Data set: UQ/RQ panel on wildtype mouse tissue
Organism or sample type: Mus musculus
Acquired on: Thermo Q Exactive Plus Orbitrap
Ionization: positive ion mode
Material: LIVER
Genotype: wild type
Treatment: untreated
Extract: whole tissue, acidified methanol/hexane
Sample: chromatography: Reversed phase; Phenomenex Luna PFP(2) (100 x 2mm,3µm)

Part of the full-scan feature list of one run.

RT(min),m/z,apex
8.48,967.726,1.5e4
8.48,781.594,1.5e4
8.48,847.631,1.5e4
8.48,959.712,1.4e4
8.49,837.598,2.1e4
8.49,904.671,1.4e4
8.49,927.706,3.4e4
8.49,657.511,2.5e4
8.49,645.444,2.5e4
8.49,673.482,2.2e4
8.49,930.668,1.7e4
8.49,755.569,1.5e4
8.50,942.725,2.0e4
8.50,900.781,1.8e4
8.50,660.499,1.5e4
8.50,907.276,1.4e4
8.50,791.558,1.4e4
8.50,800.581,1.4e4
8.50,631.571,1.4e4
8.50,951.696,2.7e4
8.50,673.493,2.2e4
8.50,788.608,1.9e4
8.50,967.706,1.9e4
8.50,963.718,1.8e4
8.50,835.578,1.7e4
8.50,809.582,1.6e4
8.50,762.555,1.4e4
8.50,705.512,1.4e4
8.50,677.477,2.3e4
8.50,647.471,3.4e4
8.50,641.356,2.3e4
8.50,945.720,2.3e4
8.50,952.713,1.7e4
8.50,653.465,1.7e4
8.50,601.520,1.5e4
8.50,733.554,1.4e4
8.50,847.618,1.3e4
8.51,890.664,2.9e4
8.51,813.605,2.4e4
8.51,827.605,2.0e4
8.51,880.659,2.0e4
8.51,900.757,1.9e4
8.51,944.719,1.7e4
8.51,688.522,1.7e4
8.51,693.472,1.5e4
8.51,799.578,2.4e4
8.51,674.492,1.5e4
8.51,702.534,1.5e4
8.51,683.431,2.2e4
8.51,635.455,2.2e4
8.52,750.526,1.6e4
8.52,603.451,1.3e4
8.52,967.716,1.5e4
8.52,649.452,2.5e4
8.52,811.581,2.5e4
8.52,688.532,1.9e4
8.52,605.416,1.9e4
8.52,843.722,1.5e4
8.52,771.609,1.4e4
8.52,951.709,2.9e4
8.52,737.550,2.0e4
8.52,950.688,1.8e4
8.52,814.644,1.4e4
8.52,746.550,1.3e4
8.53,827.595,1.8e4
8.53,853.625,1.6e4
8.53,783.600,1.6e4
8.53,758.571,1.5e4
8.54,879.649,2.9e4
8.54,858.674,1.8e4
8.54,924.763,3.3e4
8.54,614.485,1.6e4
8.54,967.728,1.4e4
8.54,726.457,1.9e4
8.54,737.539,1.8e4
8.55,649.450,1.9e4
8.55,747.532,1.3e4
8.55,795.566,1.6e4
8.55,632.484,1.5e4
8.55,906.670,3.1e4
8.55,802.598,1.5e4
8.55,877.732,1.4e4
8.55,947.695,2.0e4
8.55,944.721,1.7e4
8.55,969.723,1.5e4
8.55,651.453,1.4e4
8.56,737.547,2.1e4
8.56,675.505,1.8e4
8.56,788.591,1.5e4
8.56,821.613,1.5e4
8.56,732.546,1.6e4
8.56,839.665,2.9e4
8.56,835.595,1.7e4
8.56,930.669,1.5e4
8.56,687.447,1.4e4
8.56,640.592,2.0e4
8.56,829.622,1.7e4
8.56,764.522,1.7e4
8.57,799.576,3.0e4
8.57,872.757,2.3e4
8.57,631.477,2.2e4
8.57,827.609,1.7e4
8.57,814.616,1.6e4
8.57,751.526,1.4e4
8.57,811.571,2.4e4
8.57,648.479,1.8e4
8.57,838.624,1.4e4
8.57,899.747,3.0e4
8.57,629.479,2.5e4
8.57,859.684,2.2e4
8.57,842.700,2.2e4
8.57,840.683,2.0e4
8.57,856.653,1.9e4
8.57,635.453,1.7e4
8.57,901.672,1.5e4
8.57,747.546,1.5e4
8.57,861.635,1.4e4
8.57,733.542,1.4e4
8.57,953.730,1.7e4
8.58,879.649,3.4e4
8.58,863.654,3.0e4
8.58,858.663,2.1e4
8.58,843.716,1.8e4
8.58,809.584,1.7e4
8.58,797.567,1.6e4
8.58,952.717,1.5e4
8.58,817.586,1.3e4
8.58,673.479,2.2e4
8.58,659.529,1.6e4
8.58,769.590,1.4e4
8.58,643.437,1.4e4
8.58,774.583,1.5e4
8.58,906.264,1.4e4
8.58,907.267,1.4e4
8.59,614.493,1.4e4
8.59,837.600,2.3e4
8.59,877.743,1.7e4
8.59,950.699,1.5e4
8.59,675.496,1.5e4
8.59,786.597,1.4e4
8.60,843.705,1.7e4
8.60,788.613,1.6e4
8.60,675.506,1.8e4
8.60,930.681,1.7e4
8.60,693.478,1.6e4
8.60,767.538,1.4e4
8.60,622.432,1.3e4
8.61,951.699,2.9e4
8.61,610.597,2.8e4
8.61,773.570,2.7e4
8.61,619.440,2.5e4
8.61,677.482,2.4e4
8.61,942.723,2.2e4
8.61,835.579,2.2e4
8.61,827.599,2.1e4
8.61,649.448,2.1e4
8.61,726.462,2.1e4
8.61,837.593,2.0e4
8.61,864.652,1.9e4
8.61,967.713,1.9e4
8.61,672.536,1.7e4
8.61,955.719,1.6e4
8.61,659.533,1.5e4
8.61,771.613,1.4e4
8.61,705.508,1.4e4
8.61,950.711,1.4e4
8.61,964.726,1.4e4
8.61,656.509,1.4e4
8.61,769.591,1.4e4
8.61,809.581,1.3e4
8.61,903.638,2.6e4
8.61,856.654,1.9e4
8.62,858.672,1.8e4
8.62,954.733,1.5e4
8.62,603.447,1.5e4
8.62,890.668,2.7e4
8.62,704.517,1.4e4
8.62,879.650,2.9e4
8.62,825.578,1.6e4
8.62,835.594,1.5e4
8.62,847.635,1.5e4
8.62,650.447,1.4e4
8.63,759.561,1.7e4
8.63,765.520,1.6e4
8.63,823.614,1.3e4
8.63,669.423,3.2e4
8.63,621.438,3.0e4
8.63,842.692,2.7e4
8.63,785.577,2.5e4
8.63,837.596,2.3e4
8.63,947.687,2.2e4
8.63,843.719,2.0e4
8.63,659.530,2.0e4
8.63,819.601,2.0e4
8.63,783.598,1.9e4
8.63,800.578,1.8e4
8.63,721.501,1.7e4
8.63,861.623,1.7e4
8.63,672.521,1.6e4
8.63,963.711,1.6e4
